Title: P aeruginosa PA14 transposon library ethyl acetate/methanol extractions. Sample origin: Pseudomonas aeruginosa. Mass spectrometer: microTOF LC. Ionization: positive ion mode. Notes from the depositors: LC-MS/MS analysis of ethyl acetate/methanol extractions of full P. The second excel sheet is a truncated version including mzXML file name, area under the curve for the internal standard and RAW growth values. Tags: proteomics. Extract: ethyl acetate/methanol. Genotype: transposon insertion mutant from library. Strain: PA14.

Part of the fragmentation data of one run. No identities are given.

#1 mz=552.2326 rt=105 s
136.0749:34 159.0797:16 165.0685:9 187.0752:24 203.1035:100 204.1105:25 238.0918:8 244.1309:18 263.0895:10 521.2736:11

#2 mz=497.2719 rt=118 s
128.0762:11 155.0825:17 213.0906:21 215.1784:11 230.1131:100 231.1139:15 241.1808:9 250.1573:15 271.0696:10 338.2254:11

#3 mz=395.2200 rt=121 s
110.0728:60 155.0948:78 217.1177:63 221.1077:26 248.1141:15 249.0983:44 266.1245:100 267.1241:13 345.1714:14 363.1833:23

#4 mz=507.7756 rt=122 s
110.0740:18 213.1287:16 217.1204:100 249.0986:20 266.1244:26 314.1712:52 346.1561:16 363.1787:38 473.2202:17 474.2139:30

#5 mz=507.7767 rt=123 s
110.0733:33 191.0809:25 213.1248:22 217.1203:100 237.1185:22 266.1262:48 314.1720:66 345.1667:43 363.1809:43 474.2121:33

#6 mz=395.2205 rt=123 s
110.0728:98 155.0956:100 156.1024:17 208.1091:26 217.1186:80 235.1231:18 249.0990:44 266.1282:97 302.1569:20 314.1709:18

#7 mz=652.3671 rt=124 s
183.1467:15 208.1097:21 211.1461:19 217.1207:26 229.1579:17 314.1713:100 315.1807:22 321.1978:17 339.2070:16 351.1844:16

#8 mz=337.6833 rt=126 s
70.0674:25 72.0808:18 130.0556:23 136.0801:16 143.1207:20 147.0759:88 171.1205:23 227.1091:20 233.1292:82 244.1286:100

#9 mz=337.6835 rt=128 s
72.0812:39 130.0456:22 136.0784:22 143.1203:24 147.0775:54 227.0999:42 233.1285:88 234.1367:21 244.1299:100 245.1305:30

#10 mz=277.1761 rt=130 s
70.0657:86 84.0453:28 86.0960:40 130.0516:21 169.1308:66 183.1497:81 184.1501:16 211.1449:100 227.1053:46 244.1298:40

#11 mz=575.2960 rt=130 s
183.1450:19 217.1324:75 226.1168:47 234.1107:23 244.1383:26 245.1260:55 331.1673:28 428.2177:100 429.2190:20 447.2578:23

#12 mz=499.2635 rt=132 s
181.0969:44 191.0800:26 217.1199:72 266.1176:36 314.1712:37 346.1490:100 363.1771:77 446.2130:30 474.2089:79 476.2422:27

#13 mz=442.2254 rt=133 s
110.0776:21 183.1478:26 187.1099:21 211.1425:23 213.1270:91 217.1180:21 227.1834:19 229.1554:100 230.1486:22 326.2143:42

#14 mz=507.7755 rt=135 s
155.0947:25 199.1450:24 213.1280:35 217.1191:100 237.1170:29 314.1720:75 345.1624:25 363.1767:34 446.2182:23 473.2319:23

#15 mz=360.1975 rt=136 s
70.0676:12 141.1026:5 181.0993:6 183.1465:7 188.0677:5 217.1276:9 229.1568:100 230.1570:12 263.1382:6 264.1349:8

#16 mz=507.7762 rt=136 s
213.1269:25 217.1220:100 235.1179:22 295.1540:16 314.1700:52 328.1803:15 345.1617:23 346.1557:26 363.1765:21 474.2131:32

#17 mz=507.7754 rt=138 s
195.1114:28 217.1192:93 218.1254:32 237.1173:33 249.0969:29 266.1253:43 314.1747:100 346.1556:32 363.1869:32 474.2154:29

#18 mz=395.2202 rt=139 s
110.0727:40 120.0820:13 155.0930:70 156.0987:30 217.1206:44 221.1040:12 249.1039:19 258.0375:13 266.1266:100 267.1362:26

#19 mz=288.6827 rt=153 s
70.0684:11 86.0972:18 110.0732:100 116.0715:17 178.1345:34 189.1210:7 223.1575:39 224.1712:7 233.1408:11 251.1485:9

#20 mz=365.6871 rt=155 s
84.0806:15 129.1044:17 130.0903:16 147.1156:26 167.0824:100 168.0854:16 217.1394:39 226.1543:24 244.1669:100 245.1536:13

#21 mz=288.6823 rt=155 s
70.0665:12 110.0723:98 111.0750:11 116.0742:16 178.1350:100 179.1301:9 193.1309:11 223.1548:100 224.1667:20 251.1516:44

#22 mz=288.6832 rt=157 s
70.0654:31 86.0952:12 110.0719:100 111.0730:10 116.0711:28 178.1350:92 179.1397:10 206.1277:12 223.1548:68 251.1529:64

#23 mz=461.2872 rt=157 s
139.0579:8 169.1371:37 184.0965:8 197.1287:23 204.0258:8 263.1405:100 310.1572:8 337.2156:11 360.1931:45 362.2015:8

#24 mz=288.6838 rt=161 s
70.0653:11 86.0973:8 95.0596:8 110.0730:100 116.0725:16 178.1341:48 179.1373:9 223.1575:61 224.1593:8 251.1525:16

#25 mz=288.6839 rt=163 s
70.0659:10 93.0457:6 95.0608:7 110.0726:100 116.0716:19 178.1353:47 206.1316:7 223.1574:51 224.1587:9 251.1503:16

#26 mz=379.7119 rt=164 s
70.0667:20 72.0822:20 171.1086:27 199.1136:56 217.1348:100 218.1351:44 227.1018:46 229.1188:22 245.1300:27 268.1684:34

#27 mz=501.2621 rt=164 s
70.0658:25 133.0579:17 136.0772:18 155.0815:27 184.0773:16 229.1575:17 230.1152:100 233.1293:32 245.1334:22 261.1257:38

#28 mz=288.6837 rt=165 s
70.0664:15 86.0971:9 93.0438:8 110.0722:100 111.0742:8 116.0715:39 178.1352:60 179.1366:10 223.1566:49 251.1518:25

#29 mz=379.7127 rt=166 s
70.0650:36 118.0867:22 169.1053:22 194.1253:19 199.1077:39 217.1327:100 227.1021:41 229.1184:45 245.1297:51 268.1732:22

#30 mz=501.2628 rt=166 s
70.0655:26 155.0825:31 183.1501:29 213.0888:25 217.1326:22 229.0994:22 230.1159:100 233.1284:29 252.1368:23 337.2249:26

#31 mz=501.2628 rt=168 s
70.0669:20 136.0785:25 155.0823:25 183.1489:19 213.0851:15 230.1158:100 231.1163:15 240.1683:15 261.1232:39 337.2281:17

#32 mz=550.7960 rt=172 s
155.0875:23 169.1304:15 183.1553:22 211.1441:79 213.0877:25 229.1543:100 230.1172:44 237.0989:12 337.2281:22 385.1902:12

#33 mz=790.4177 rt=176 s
136.0795:14 155.0838:20 229.1555:46 261.1283:18 286.1813:25 383.2287:100 384.2352:20 408.1924:12 530.2954:22 790.4094:27

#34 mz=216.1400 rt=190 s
91.0519:6 120.0328:5 130.0771:6 131.0746:8 159.0679:79 160.0759:10 172.0761:17 185.0750:5 189.0768:4 216.1414:100

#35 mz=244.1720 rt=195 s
159.0690:48 161.0714:7 172.0814:15 173.0827:7 184.0752:19 215.0886:5 222.2239:7 241.0512:6 242.1510:5 244.1711:100

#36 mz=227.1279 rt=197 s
159.0687:100 160.0744:16 172.0791:11 177.0381:11 179.0619:38 184.0777:25 186.1341:10 207.0501:18 208.0587:11 212.1071:12

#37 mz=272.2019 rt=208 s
159.0698:23 160.0781:11 172.0741:14 184.0764:30 185.0793:31 186.0962:9 199.1025:8 231.0721:11 270.1881:59 272.1996:100

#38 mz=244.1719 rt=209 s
126.0853:5 159.0679:41 160.0702:14 172.0764:26 173.0778:5 184.0790:8 185.0820:9 186.0849:4 242.1545:16 244.1704:100

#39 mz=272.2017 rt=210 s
158.0600:8 159.0704:51 167.0644:7 168.0757:9 172.0751:11 184.0768:30 185.0831:19 229.1668:7 270.1873:23 272.2021:100

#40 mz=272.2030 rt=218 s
130.0671:4 159.0686:40 160.0700:4 172.0733:14 184.0766:22 185.0826:18 186.0875:12 198.0890:7 270.1875:32 272.2014:100

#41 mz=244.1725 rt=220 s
130.0669:3 159.0687:55 160.0721:12 168.0802:5 172.0762:27 173.0822:7 184.0765:12 185.0866:5 242.1552:5 244.1708:100

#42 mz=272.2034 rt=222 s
158.0601:7 159.0689:45 160.0710:8 172.0746:28 173.0809:14 175.0592:7 184.0773:30 185.0851:15 270.1825:34 272.2048:100

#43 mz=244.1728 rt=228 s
159.0686:52 160.0744:3 168.0789:7 172.0747:20 173.0822:7 184.0763:21 185.0822:19 186.0928:7 242.1538:19 244.1704:100

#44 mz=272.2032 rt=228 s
158.0611:3 159.0688:33 172.0769:14 173.0782:8 184.0767:24 185.0830:8 186.0897:6 198.0868:5 270.1855:41 272.2012:100

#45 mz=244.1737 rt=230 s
130.0655:2 158.0617:2 159.0687:55 160.0732:7 172.0757:19 173.0815:4 184.0771:3 186.0919:2 242.1532:2 244.1716:100

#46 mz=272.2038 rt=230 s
159.0661:18 168.0881:3 172.0781:5 173.0843:3 184.0757:12 185.0839:12 186.0937:3 200.1015:2 270.1872:25 272.2024:100

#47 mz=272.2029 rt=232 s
159.0693:50 160.0731:8 168.0823:7 172.0761:22 173.0818:4 184.0766:25 185.0803:22 186.0936:5 270.1854:39 272.2017:100

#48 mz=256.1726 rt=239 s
130.0597:22 159.0674:90 172.0703:94 175.0627:20 184.0760:56 186.0799:37 187.0657:29 188.0609:21 200.1015:20 256.1711:100

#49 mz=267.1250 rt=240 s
154.0621:17 159.0772:21 168.0820:15 172.0775:14 174.1323:10 184.0776:100 185.0835:57 186.0828:14 209.1650:13 212.1070:12

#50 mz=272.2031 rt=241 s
159.0681:26 168.0832:5 172.0762:23 173.0821:5 184.0771:28 185.0819:17 186.0885:6 198.0903:3 270.1855:35 272.2022:100

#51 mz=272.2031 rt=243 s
159.0680:38 160.0720:5 168.0833:7 172.0771:24 173.0821:5 184.0771:40 185.0839:21 186.0901:9 270.1854:41 272.2024:100

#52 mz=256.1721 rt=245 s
147.0705:22 159.0680:99 168.0828:18 172.0744:67 173.0859:17 184.0761:40 185.0835:35 186.0643:64 188.0792:20 256.1688:100

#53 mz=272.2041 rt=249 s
159.0687:48 160.0767:6 168.0829:6 172.0765:23 173.0804:6 184.0773:36 185.0842:17 186.0903:6 270.1859:42 272.2029:100

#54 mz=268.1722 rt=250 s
159.0679:34 168.0806:16 170.0600:4 172.0751:15 173.0764:4 184.0767:100 185.0827:43 186.0917:16 198.0916:9

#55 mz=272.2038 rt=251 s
159.0686:39 160.0735:6 172.0759:26 173.0812:6 184.0767:37 185.0822:25 186.0894:11 198.0917:4 270.1859:45 272.2025:100

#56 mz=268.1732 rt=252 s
144.0399:3 159.0697:37 168.0777:6 172.0781:22 184.0769:100 185.0838:47 186.0889:13 198.0914:10 199.1025:5

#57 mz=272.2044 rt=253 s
159.0689:38 160.0737:5 168.0796:4 172.0764:20 173.0810:6 184.0759:29 185.0827:18 186.0889:6 270.1863:41 272.2030:100

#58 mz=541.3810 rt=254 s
172.0689:7 185.0828:12 195.0300:9 212.1066:6 270.1869:86 271.1886:28 272.1994:100 273.2030:13 290.0491:6 318.0865:5

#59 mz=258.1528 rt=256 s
132.0812:8 146.0606:27 147.0712:23 175.0659:65 186.0550:100 186.1241:9 188.0719:22 200.0743:17 202.0906:13 258.1542:55

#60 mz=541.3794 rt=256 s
184.0785:4 207.0683:4 270.1858:84 271.1905:33 272.2019:100 272.3395:4 273.2006:9 274.2047:5 339.9844:4 454.9215:4

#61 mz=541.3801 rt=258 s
185.0837:5 261.1181:4 270.1880:90 271.1917:11 272.2038:100 273.2068:33 326.2458:4 358.9309:10 394.4411:7 437.1873:10

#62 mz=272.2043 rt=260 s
159.0692:45 160.0728:7 172.0760:21 173.0802:4 184.0768:27 185.0827:12 186.0896:7 198.0930:3 270.1874:42 272.2032:100

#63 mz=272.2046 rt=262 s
159.0691:43 160.0742:5 168.0802:4 172.0767:20 173.0804:4 184.0772:26 185.0834:15 186.0913:5 270.1871:32 272.2030:100

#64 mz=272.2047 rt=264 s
159.0693:38 160.0733:6 168.0824:4 172.0771:21 173.0823:4 184.0780:38 185.0838:17 186.0897:7 270.1887:39 272.2049:100

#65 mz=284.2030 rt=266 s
130.0636:23 144.0406:21 159.0690:64 172.0732:37 175.0597:100 176.0733:33 184.0741:47 186.0602:47 198.0873:45 202.0870:22

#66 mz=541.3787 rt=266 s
270.1864:84 271.1887:10 272.2033:100 273.2083:16

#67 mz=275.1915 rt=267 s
159.0690:23 160.0731:16 172.0774:11 173.0796:8 272.2035:52 273.2063:100

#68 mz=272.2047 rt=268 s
158.0607:1 159.0696:35 160.0729:4 172.0772:19 173.0812:4 184.0765:8 185.0831:6 186.0912:3 270.1887:10 272.2044:100

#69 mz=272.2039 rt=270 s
159.0678:27 160.0737:5 168.0857:2 172.0751:19 173.0811:3 184.0765:16 185.0847:11 186.0854:5 270.1863:17 272.2020:100

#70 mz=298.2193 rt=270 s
159.0673:33 160.0721:6 172.0761:27 173.0875:6 184.0720:10 186.0928:15 198.0893:12 210.0867:6 296.1988:19 298.2179:100

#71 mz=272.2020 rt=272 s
159.0688:44 160.0682:3 172.0762:13 173.0770:4 184.0770:28 185.0811:15 186.0588:6 198.0891:4 270.1845:28 272.2005:100

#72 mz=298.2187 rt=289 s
83.0837:3 159.0672:21 160.0746:4 172.0764:13 184.0755:36 185.0812:20 186.0881:8 213.2693:3 296.2054:3 298.2186:100

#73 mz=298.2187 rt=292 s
132.0816:3 158.0583:2 159.0703:13 160.0740:4 172.0775:21 184.0750:24 185.0847:25 186.0898:10 198.0907:3 298.2179:100

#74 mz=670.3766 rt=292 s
153.1295:24 171.1438:27 172.1365:12 211.1282:15 239.0902:15 315.1092:80 333.1208:22 381.2650:100 503.2526:57 527.3257:37

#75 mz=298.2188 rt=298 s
159.0673:25 160.0762:3 168.0815:4 172.0746:11 173.0811:4 184.0752:37 185.0821:22 186.0913:7 198.0959:4 298.2166:100

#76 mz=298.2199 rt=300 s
159.0692:30 160.0804:3 168.0780:3 172.0770:15 173.0827:3 184.0768:41 185.0841:18 186.0919:8 198.0914:4 298.2161:100

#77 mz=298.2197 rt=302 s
159.0678:29 168.0793:4 172.0777:19 173.0856:4 184.0760:38 185.0821:25 186.0907:9 198.0915:4 212.1081:1 298.2185:100

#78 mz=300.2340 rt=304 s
159.0695:25 160.0667:3 172.0754:16 173.0820:6 184.0754:14 185.0826:11 186.0917:6 214.1175:2 298.2183:37 300.2326:100

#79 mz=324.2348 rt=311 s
159.0708:20 172.0744:30 173.0872:10 184.0767:11 185.0786:20 186.0931:17 198.0905:29 199.0930:14 210.0919:11 324.2342:100

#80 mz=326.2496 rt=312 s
159.0692:20 172.0744:22 173.0813:6 184.0742:14 185.0852:12 198.0907:24 199.0974:6 226.1178:5 324.2316:45 326.2490:100

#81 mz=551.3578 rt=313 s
104.9936:8 111.1187:10 170.1017:8 184.1048:7 200.1018:12 211.1337:9 379.1713:55 380.1816:10 407.2667:8 551.3539:100

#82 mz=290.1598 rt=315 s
146.0589:5 175.0610:18 176.0623:6 177.0634:6 206.1337:6 207.0591:5 209.0853:7 235.0515:6 245.1057:9 288.1971:100

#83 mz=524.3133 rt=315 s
153.1242:24 155.1400:13 187.0634:23 211.1293:95 212.1348:25 269.1090:13 281.1195:19 357.1868:56 381.2627:100 409.1721:21

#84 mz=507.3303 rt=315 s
71.0507:4 97.0682:5 135.1197:6 136.1189:5 153.1280:100 154.1293:6 171.1373:25 172.1419:7 421.2126:3 507.3310:44

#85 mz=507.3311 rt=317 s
97.0598:9 112.1220:8 135.1225:7 153.1251:64 171.1382:13 207.0501:9 296.0845:6 340.3373:8 381.1967:6 507.3265:100

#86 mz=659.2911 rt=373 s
327.0877:7 368.3525:8 377.3254:7 495.2703:7 526.2199:7 581.2388:5 607.4114:5 657.2820:8 659.2927:100

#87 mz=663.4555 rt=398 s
327.0743:17 383.1422:35 439.2006:49 440.1976:13 495.2636:100 496.2696:27 497.2708:7 551.3214:74 552.3365:28 607.3915:18

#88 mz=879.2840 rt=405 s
116.0534:7 172.1159:28 173.1211:3 217.1066:30 218.1068:3 471.1067:100 472.1075:33 473.1070:51 474.1024:4

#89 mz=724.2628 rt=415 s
683.2372:15 684.2449:4 685.2349:8 685.4406:100 686.4415:22

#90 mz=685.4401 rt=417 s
441.2193:1 622.0480:1 643.3015:18 644.3016:8 645.3092:2 646.3030:1 663.9072:1 667.1963:1 683.2451:1 685.4452:100

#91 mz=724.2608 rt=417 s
683.2437:14 684.2434:4 685.2394:4 685.4464:100 686.4471:23

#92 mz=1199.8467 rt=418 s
537.4029:100 538.4050:25 539.4036:8 577.3398:8 578.3425:4 579.3383:5 685.4420:15 686.4492:5

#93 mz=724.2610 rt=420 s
667.2017:3 683.2394:18 684.2408:4 685.2327:7 685.4420:100 686.4432:30

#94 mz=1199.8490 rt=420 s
537.4004:100 538.4029:31 539.3990:8 577.3367:7 579.3367:4 685.4411:17 686.4422:6

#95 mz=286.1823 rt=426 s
147.0787:14 160.0787:15 172.0704:28 174.0534:14 175.0686:46 183.0693:17 186.0558:53 188.0623:16 204.0993:15 286.1852:100

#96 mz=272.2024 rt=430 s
159.0667:35 160.0741:14 172.0732:20 174.0906:7 184.0762:20 186.0628:9 198.0850:8 242.1511:8 270.1862:54 272.2031:100

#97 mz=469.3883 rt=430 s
116.0506:7 128.1479:5 172.1142:22 204.0891:6 268.0231:5 288.0344:6 307.1105:4 395.1625:5 427.3056:5 469.3865:100

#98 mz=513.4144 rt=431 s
116.0506:5 143.0168:7 172.1143:11 212.0888:5 247.1363:6 270.1877:5 471.1488:5 510.8462:6 511.4130:9 513.4100:100

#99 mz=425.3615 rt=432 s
391.3193:4 423.3245:13 425.3592:100

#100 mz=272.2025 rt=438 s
159.0713:52 160.0737:11 168.0706:8 172.0733:12 173.0824:8 175.0587:9 184.0753:18 185.0827:33 270.1868:59 272.1989:100

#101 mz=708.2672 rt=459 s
433.1180:6 434.1183:9 651.2059:13 653.2104:9 667.2350:100 668.2406:44 669.2306:52 670.2348:17 671.2142:11 685.2316:9

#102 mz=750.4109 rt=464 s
140.9651:4 293.1290:6 617.4970:5 667.2408:7 693.3523:6 694.3372:7 709.3755:100 710.3832:24 711.3745:42 712.3706:16

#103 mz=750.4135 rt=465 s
226.9455:4 395.1587:4 505.3093:3 641.2096:3 653.3130:4 693.3438:9 709.3723:100 710.3809:45 711.3698:57 712.3624:15

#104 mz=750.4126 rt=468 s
348.3804:5 604.4530:5 693.3454:9 694.3722:7 695.3523:10 709.3796:100 710.3868:28 711.3835:60 712.3817:14 713.3864:4

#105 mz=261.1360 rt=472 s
144.0737:40 146.9850:21 147.0652:93 160.0777:33 162.0597:27 175.0628:100 176.0786:33 176.2248:31 189.0722:32

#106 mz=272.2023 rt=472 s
131.0650:7 159.0673:28 169.0971:8 170.0600:9 172.0723:12 173.0839:7 184.0753:26 270.1852:29 270.3150:11 272.2026:100

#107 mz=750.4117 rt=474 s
207.9780:6 251.0905:8 521.2291:6 631.4373:7 693.3482:8 694.3481:10 709.3835:100 710.3897:49 711.3901:73 712.3911:18

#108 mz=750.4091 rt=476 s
158.9672:17 317.0433:10 447.1393:10 693.3541:9 694.3522:14 695.3599:9 709.3847:100 710.3871:62 711.3884:38 712.3779:34

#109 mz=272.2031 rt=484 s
158.0583:7 159.0726:25 160.0861:15 168.0794:7 173.0805:8 184.0764:35 185.0856:27 210.1162:10 270.1854:33 272.2025:100

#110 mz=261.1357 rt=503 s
146.0600:49 147.0709:31 159.0623:16 160.0706:15 163.0686:19 175.0630:100 177.0732:19 184.0798:22 189.0777:21 259.1616:24

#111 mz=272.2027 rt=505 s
131.0652:10 159.0697:53 160.0646:11 168.0876:8 172.0748:21 184.0771:46 185.0828:26 257.1364:8 270.1866:77 272.2025:100

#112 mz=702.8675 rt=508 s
90.9788:9 158.9653:33 226.9514:100 261.1897:6 362.9315:10 430.9266:10 431.8504:6 502.8810:6 591.9198:6 633.4909:6

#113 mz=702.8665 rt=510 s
77.0726:7 90.9762:4 131.8763:5 158.9669:19 216.1273:5 226.9513:100 272.2135:4 294.9420:6 362.9320:10 430.9216:5
